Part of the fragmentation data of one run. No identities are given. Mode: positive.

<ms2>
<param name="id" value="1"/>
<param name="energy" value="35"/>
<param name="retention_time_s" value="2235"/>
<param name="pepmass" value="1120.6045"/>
<m_z>678.3511 758.3552 878.0413 964.8209 1064.5132 1090.5648 1098.8092 1110.9481</m_z>
<RelativeIntensity>42 33 100 41 52 52 21 79</RelativeIntensity>
</ms2>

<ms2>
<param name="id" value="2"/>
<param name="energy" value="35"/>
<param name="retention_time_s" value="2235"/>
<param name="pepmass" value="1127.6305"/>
<m_z>1127.5397</m_z>
<RelativeIntensity>100</RelativeIntensity>
</ms2>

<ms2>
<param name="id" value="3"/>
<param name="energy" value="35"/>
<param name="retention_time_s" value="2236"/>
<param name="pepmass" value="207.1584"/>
<m_z>88.9203 100.9844 133.0138 145.0101 150.9948 166.1268 174.9263 176.9962 179.0800 189.0590</m_z>
<RelativeIntensity>11 6 46 36 100 4 5 2 8 11</RelativeIntensity>
</ms2>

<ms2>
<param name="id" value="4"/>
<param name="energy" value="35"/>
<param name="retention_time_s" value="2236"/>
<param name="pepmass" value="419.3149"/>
<m_z>127.1192 229.1985 231.1258 273.3058 274.9126 293.0088 320.3502 321.0840 363.7116 372.9848 376.2048 378.4159 379.1805 390.0290 401.0008</m_z>
<RelativeIntensity>67 9 6 16 98 69 4 11 17 95 11 23 22 21 100</RelativeIntensity>
</ms2>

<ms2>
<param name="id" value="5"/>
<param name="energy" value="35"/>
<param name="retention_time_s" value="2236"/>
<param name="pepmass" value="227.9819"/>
<m_z>168.0146 186.9204 209.1857 210.1902</m_z>
<RelativeIntensity>2 62 100 23</RelativeIntensity>
</ms2>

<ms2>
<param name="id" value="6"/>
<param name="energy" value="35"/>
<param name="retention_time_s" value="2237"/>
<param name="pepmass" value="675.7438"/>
<m_z>339.9332 565.6618 626.8819 628.4417 639.9872 644.3141 648.7135 659.2022</m_z>
<RelativeIntensity>17 56 11 8 22 18 6 100</RelativeIntensity>
</ms2>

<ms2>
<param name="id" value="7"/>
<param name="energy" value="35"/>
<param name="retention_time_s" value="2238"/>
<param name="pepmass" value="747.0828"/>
<m_z>710.7021 724.8237 728.9447</m_z>
<RelativeIntensity>69 100 25</RelativeIntensity>
</ms2>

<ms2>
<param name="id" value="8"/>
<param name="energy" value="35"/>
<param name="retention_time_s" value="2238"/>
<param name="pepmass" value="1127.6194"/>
<m_z>347.4005 711.1681 771.7396 1109.8018</m_z>
<RelativeIntensity>82 58 63 100</RelativeIntensity>
</ms2>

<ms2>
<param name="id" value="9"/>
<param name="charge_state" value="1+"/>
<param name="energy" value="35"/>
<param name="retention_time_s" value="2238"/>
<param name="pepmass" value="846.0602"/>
<m_z>554.0148 783.9136 792.1190 793.2712 803.0870</m_z>
<RelativeIntensity>35 11 59 100 44</RelativeIntensity>
</ms2>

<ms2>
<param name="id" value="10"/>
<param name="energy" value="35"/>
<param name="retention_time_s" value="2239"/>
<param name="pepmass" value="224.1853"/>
<m_z>177.7984 182.9837 200.9282 206.0943 207.0923</m_z>
<RelativeIntensity>6 100 5 15 63</RelativeIntensity>
</ms2>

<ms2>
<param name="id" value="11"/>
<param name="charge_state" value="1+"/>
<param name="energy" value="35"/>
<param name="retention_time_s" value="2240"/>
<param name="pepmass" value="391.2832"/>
<m_z>148.9292 150.0327 166.8791 225.0590 234.7393 279.1143 280.1775 347.1827 374.9452</m_z>
<RelativeIntensity>96 22 23 4 15 13 100 11 45</RelativeIntensity>
</ms2>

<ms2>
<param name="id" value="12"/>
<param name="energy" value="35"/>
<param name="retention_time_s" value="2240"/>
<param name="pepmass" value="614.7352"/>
<m_z>529.6594 539.8640 574.7468 584.9890 606.0245</m_z>
<RelativeIntensity>73 20 29 26 100</RelativeIntensity>
</ms2>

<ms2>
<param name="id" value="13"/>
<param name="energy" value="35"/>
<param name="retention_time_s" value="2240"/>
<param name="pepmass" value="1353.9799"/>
<m_z>644.7136 969.5270 1006.5773 1032.8994 1246.8032</m_z>
<RelativeIntensity>72 52 30 89 100</RelativeIntensity>
</ms2>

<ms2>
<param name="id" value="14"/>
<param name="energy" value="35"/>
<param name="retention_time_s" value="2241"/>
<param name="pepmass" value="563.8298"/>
<m_z>152.8215 231.1360 284.8770 338.2506 413.2273 450.2581 494.1706 517.1031 517.8371 525.6421 533.8194 545.7906 546.8862 551.4842</m_z>
<RelativeIntensity>11 49 37 23 25 44 45 62 60 23 51 100 59 69</RelativeIntensity>
</ms2>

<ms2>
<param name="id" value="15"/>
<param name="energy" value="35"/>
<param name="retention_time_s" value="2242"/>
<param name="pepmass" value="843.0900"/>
<m_z>706.6401 721.1118 770.7303 788.6050 825.7040</m_z>
<RelativeIntensity>33 100 58 25 50</RelativeIntensity>
</ms2>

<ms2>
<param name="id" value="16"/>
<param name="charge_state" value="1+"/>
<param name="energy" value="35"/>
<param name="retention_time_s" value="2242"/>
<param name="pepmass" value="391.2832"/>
<m_z>149.0555 150.0714 166.9251 167.9967 267.0979 279.1952 279.9862 311.2445 321.2271 338.2942 345.8740 347.0505 357.3771 358.1985 374.0953 375.1877 382.4622</m_z>
<RelativeIntensity>69 74 100 25 10 62 78 9 18 14 12 6 3 2 15 10 6</RelativeIntensity>
</ms2>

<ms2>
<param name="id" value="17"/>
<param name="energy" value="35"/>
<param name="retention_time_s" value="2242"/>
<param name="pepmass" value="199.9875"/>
<m_z>71.0911 82.9821 95.0256 96.0579 97.0697 98.0002 98.9452 108.0660 124.0559 129.1245 135.9990 141.1613 143.1220 144.1155 164.0733 176.8565 182.9209</m_z>
<RelativeIntensity>16 29 60 57 33 45 7 28 18 16 37 30 28 27 31 100 10</RelativeIntensity>
</ms2>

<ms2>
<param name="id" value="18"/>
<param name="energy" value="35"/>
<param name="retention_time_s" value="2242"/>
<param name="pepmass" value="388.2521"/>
<m_z>371.2856</m_z>
<RelativeIntensity>100</RelativeIntensity>
</ms2>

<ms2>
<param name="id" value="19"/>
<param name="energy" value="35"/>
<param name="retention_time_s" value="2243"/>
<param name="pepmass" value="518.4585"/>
<m_z>172.0061 271.2542 321.2640 418.5115 421.0217 434.8355 472.0970 472.9086 476.9801 480.3209 482.1835 483.3254 484.7099 500.1203 500.8445</m_z>
<RelativeIntensity>14 42 10 50 37 70 33 24 38 6 23 21 26 100 4</RelativeIntensity>
</ms2>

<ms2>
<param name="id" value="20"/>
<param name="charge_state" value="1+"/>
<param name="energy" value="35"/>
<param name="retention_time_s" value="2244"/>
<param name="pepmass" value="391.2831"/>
<m_z>148.9465 149.9929 167.0165 167.9641 254.1843 261.8270 273.8562 278.7471 279.9935 329.2837 333.2298 334.3661 375.3211 379.0198</m_z>
<RelativeIntensity>55 13 43 57 5 62 5 10 100 30 4 12 3 10</RelativeIntensity>
</ms2>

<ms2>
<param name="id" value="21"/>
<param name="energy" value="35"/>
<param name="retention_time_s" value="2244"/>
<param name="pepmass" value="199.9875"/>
<m_z>82.9638 87.9940 93.0589 158.9084 176.8213 182.0564</m_z>
<RelativeIntensity>2 2 2 100 4 6</RelativeIntensity>
</ms2>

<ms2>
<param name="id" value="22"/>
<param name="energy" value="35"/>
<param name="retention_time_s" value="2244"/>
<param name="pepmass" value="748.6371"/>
<m_z>344.2656 671.6697 685.4634 693.3227 708.0316 711.9769 713.0387 729.5215 730.6745</m_z>
<RelativeIntensity>21 50 93 100 70 41 26 55 43</RelativeIntensity>
</ms2>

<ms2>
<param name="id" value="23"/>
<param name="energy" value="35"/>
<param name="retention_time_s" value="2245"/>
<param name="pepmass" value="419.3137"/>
<m_z>126.8809 148.8164 173.1603 233.0298 274.7180 293.1322 378.1011 401.2272 402.3429</m_z>
<RelativeIntensity>94 94 26 47 100 14 52 83 30</RelativeIntensity>
</ms2>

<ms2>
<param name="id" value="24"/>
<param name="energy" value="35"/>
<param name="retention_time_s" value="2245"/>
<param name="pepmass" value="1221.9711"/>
<m_z>490.1842 548.8904 764.5422 878.2123 878.9849 895.4612 977.9282 990.2947 1090.0140</m_z>
<RelativeIntensity>13 12 12 56 69 18 100 87 99</RelativeIntensity>
</ms2>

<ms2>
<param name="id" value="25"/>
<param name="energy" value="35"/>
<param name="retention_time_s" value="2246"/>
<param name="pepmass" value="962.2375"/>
<m_z>530.5465 676.9456 764.9905 943.8084</m_z>
<RelativeIntensity>47 37 100 22</RelativeIntensity>
</ms2>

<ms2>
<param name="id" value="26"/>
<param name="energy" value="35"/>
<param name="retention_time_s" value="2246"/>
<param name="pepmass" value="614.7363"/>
<m_z>187.9038 197.0815 296.3031 310.3678 494.3334 507.7131 524.1033 551.1583 555.9330 558.0853 560.0218 573.5563 579.0088 596.5931 597.2496 601.7266 602.3979</m_z>
<RelativeIntensity>13 6 12 9 32 48 11 13 17 33 10 21 57 100 48 17 41</RelativeIntensity>
</ms2>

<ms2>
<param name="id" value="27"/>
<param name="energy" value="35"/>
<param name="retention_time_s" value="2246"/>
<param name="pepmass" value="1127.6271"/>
<m_z>871.7349 980.7791 1055.8295 1075.4187</m_z>
<RelativeIntensity>60 28 28 100</RelativeIntensity>
</ms2>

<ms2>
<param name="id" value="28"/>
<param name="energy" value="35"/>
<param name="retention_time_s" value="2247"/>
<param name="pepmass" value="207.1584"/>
<m_z>88.9545 132.9786 144.9977 146.8810 151.0556 161.0679 165.9628 178.9090 179.9621 189.0278</m_z>
<RelativeIntensity>9 40 36 2 100 2 4 4 2 10</RelativeIntensity>
</ms2>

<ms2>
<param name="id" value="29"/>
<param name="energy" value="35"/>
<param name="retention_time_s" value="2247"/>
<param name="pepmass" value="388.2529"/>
<m_z>259.3023 260.1090 344.4000 346.7534 371.2263</m_z>
<RelativeIntensity>3 4 13 10 100</RelativeIntensity>
</ms2>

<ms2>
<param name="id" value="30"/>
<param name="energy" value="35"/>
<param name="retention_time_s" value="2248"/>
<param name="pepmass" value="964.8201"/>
<m_z>299.0965 584.7468</m_z>
<RelativeIntensity>63 100</RelativeIntensity>
</ms2>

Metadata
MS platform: LTQ-FT (Thermo Fisher Scientific)
Run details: a blank or control run
Data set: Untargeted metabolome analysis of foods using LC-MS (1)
